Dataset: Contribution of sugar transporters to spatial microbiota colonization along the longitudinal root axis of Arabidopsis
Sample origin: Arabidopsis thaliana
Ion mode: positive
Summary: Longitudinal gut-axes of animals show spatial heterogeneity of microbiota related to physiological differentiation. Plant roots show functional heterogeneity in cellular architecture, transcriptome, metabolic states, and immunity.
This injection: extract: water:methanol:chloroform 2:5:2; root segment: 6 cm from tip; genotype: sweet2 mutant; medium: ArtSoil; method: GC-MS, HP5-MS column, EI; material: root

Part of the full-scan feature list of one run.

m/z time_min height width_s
176.1 11.23 4.8e4 2
128.1 11.23 1.9e4 2
217.1 11.23 3.3e4 1
232.1 11.25 2.7e5 2
218.1 11.25 5.1e4 2
100.1 11.25 3.9e4 2
202.1 11.25 2.2e4 2
188.1 11.25 2.1e4 2
73.1 11.26 1.6e5 3
156.1 11.27 5.6e5 2
258.1 11.27 6.4e4 2
230.1 11.27 4.9e4 2
84.1 11.28 3.0e4 2
174.1 11.33 3.8e5 2
147.1 11.33 1.5e5 2
304.2 11.33 1.3e5 2
73.1 11.33 9.5e4 2
86.0 11.33 2.6e4 2
216.1 11.33 1.9e4 2
97.1 11.39 3.8e4 2
229.1 11.39 2.0e4 2
173.1 11.39 5.4e4 2
155.1 11.39 3.9e4 2
117.0 11.39 2.7e4 2
314.1 11.40 4.3e4 2
263.2 11.46 5.4e4 2
221.1 11.62 3.5e4 2
217.1 11.69 6.3e4 1
130.0 11.69 2.0e4 3
363.1 11.79 2.0e4 2
383.2 11.79 2.2e4 2
148.1 11.80 2.1e5 2
174.1 11.80 9.5e4 2
159.1 11.93 4.1e4 2
217.1 11.95 2.2e4 2
342.2 12.04 4.1e4 1
239.0 12.04 2.9e4 1
142.1 12.13 2.4e4 2
246.1 12.18 3.2e5 2
73.1 12.18 1.0e5 2
128.1 12.18 6.1e4 2
156.1 12.18 4.8e4 2
230.1 12.18 3.3e4 2
348.1 12.18 2.6e4 2
218.1 12.28 6.9e4 2
192.1 12.28 4.8e4 2
96.1 12.28 2.2e4 2
188.1 12.33 5.3e4 1
216.1 12.33 2.3e4 2
73.1 12.50 7.6e4 3
355.1 12.50 1.3e5 2
281.0 12.50 4.0e4 2
401.0 12.50 3.2e4 2
221.1 12.50 4.8e4 2
73.1 12.67 1.9e5 2
231.1 12.67 1.7e5 2
116.1 12.67 1.7e5 2
132.1 12.67 9.2e4 2
188.1 12.67 8.6e4 2
141.1 12.67 7.4e4 2
218.1 12.67 4.1e4 2
131.0 12.67 3.5e4 2
202.1 12.67 3.1e4 2
117.1 12.67 3.0e4 2
100.0 12.67 2.9e4 2
258.1 12.67 2.5e4 2
74.0 12.67 2.5e4 2
159.1 12.67 2.3e4 2
133.0 12.67 2.2e4 2
213.1 12.67 1.9e4 2
173.1 12.86 3.5e4 2
156.1 12.86 2.4e4 2
155.1 12.86 2.0e4 2
268.1 12.90 3.6e4 2
199.1 12.90 6.6e4 2
73.1 12.91 7.5e4 3
277.2 12.92 4.1e4 2
129.0 12.92 3.4e4 2
292.2 12.92 2.0e4 2
84.1 12.97 3.0e4 2
97.1 12.97 2.3e4 2
156.1 12.97 2.3e4 2
100.1 13.02 2.5e4 2
204.1 13.04 2.8e5 1
217.1 13.04 2.6e5 1
73.1 13.04 2.2e5 2
191.1 13.04 5.4e4 1
129.0 13.04 4.4e4 2
189.0 13.04 4.1e4 1
103.0 13.04 2.6e4 2
133.0 13.04 2.2e4 2
243.1 13.04 1.9e4 1
333.2 13.04 7.3e4 1
260.1 13.05 3.2e4 2
221.1 13.08 2.4e4 2
147.1 13.26 2.9e5 2
73.1 13.26 2.5e5 2
227.1 13.26 1.6e5 2
319.2 13.26 1.3e5 2
203.1 13.26 1.2e5 2
156.1 13.26 9.0e4 2
317.2 13.26 6.5e4 2
204.1 13.26 6.4e4 2
133.0 13.26 2.8e4 2
216.1 13.26 2.6e4 2
131.0 13.26 2.4e4 2
126.1 13.26 2.4e4 2
191.1 13.26 2.3e4 2
157.0 13.26 2.1e4 2
188.1 13.26 1.9e4 2
217.1 13.26 2.5e5 2
205.1 13.26 1.3e5 2
103.1 13.26 8.9e4 2
129.0 13.26 8.7e4 2
307.2 13.26 7.5e4 2
218.1 13.26 6.9e4 2
189.1 13.26 5.1e4 2
117.0 13.26 4.1e4 2
219.1 13.26 2.8e4 2
277.1 13.26 2.2e4 2
100.0 13.26 2.0e4 2
116.0 13.26 2.2e4 2
155.0 13.27 3.2e5 2
128.0 13.27 1.9e5 2
171.0 13.27 1.2e5 2
101.0 13.27 7.3e4 2
77.0 13.27 4.3e4 3
130.0 13.27 4.2e4 3
127.0 13.27 4.1e4 3
102.0 13.27 3.6e4 2
154.1 13.27 3.0e4 2
89.0 13.27 2.1e4 2
76.0 13.27 2.0e4 3
186.1 13.27 3.4e5 2
146.1 13.27 9.1e4 2
117.1 13.43 2.2e4 2
243.1 13.51 8.3e4 2
171.1 13.51 7.8e4 2
100.1 13.51 3.8e4 2
186.1 13.51 3.2e4 2
103.0 13.51 2.2e4 3
217.1 13.52 4.7e4 2
205.1 13.52 3.9e4 2
333.1 13.52 3.0e4 2
292.1 13.52 2.6e4 2
299.1 13.53 3.7e4 2
357.1 13.53 3.1e4 2
156.1 13.56 5.2e5 2
155.1 13.56 2.3e5 2
245.1 13.56 1.7e5 2
128.1 13.56 4.2e4 2
229.1 13.56 3.1e4 2
145.1 13.56 2.7e4 2
126.0 13.56 2.4e4 2
227.1 13.56 2.3e4 2
100.1 13.56 2.2e4 2
230.1 13.56 2.0e4 2
139.0 13.56 2.0e4 2
114.1 13.56 1.9e4 2
131.0 13.56 4.6e4 3
347.2 13.56 4.4e4 2
203.1 13.57 8.3e4 2
130.0 13.57 2.2e4 3
73.1 13.57 7.6e5 2
129.0 13.57 6.5e4 2
204.1 13.57 2.5e4 2
117.0 13.57 2.4e4 2
113.0 13.57 2.1e4 2
221.1 13.57 2.0e4 2
217.1 13.58 2.5e6 2
147.1 13.58 5.8e5 2
232.1 13.58 2.6e5 2
450.2 13.58 2.4e5 1
305.1 13.58 1.6e5 2
191.1 13.58 1.4e5 2
257.1 13.58 9.1e4 2
133.0 13.58 8.4e4 2
169.0 13.58 5.0e4 2
103.0 13.58 4.3e4 2
143.0 13.58 3.9e4 2
243.1 13.58 3.7e4 2
231.1 13.58 2.6e4 2
345.1 13.58 2.5e4 2
331.1 13.58 2.4e4 2
318.1 13.58 2.4e4 2
205.1 13.58 2.3e4 2
317.1 13.58 2.1e4 2
163.0 13.58 2.0e4 2
295.1 13.69 4.2e4 2
121.1 13.82 2.3e4 2
120.0 13.82 2.2e4 2
77.0 13.83 3.3e4 3
214.1 13.83 3.2e4 2
341.0 13.89 1.9e4 2
429.1 13.89 5.3e4 2
355.1 13.89 2.9e4 2
221.1 13.89 2.8e4 2
204.1 13.97 3.7e4 2
191.1 13.97 1.9e4 2
273.1 14.01 1.6e5 2
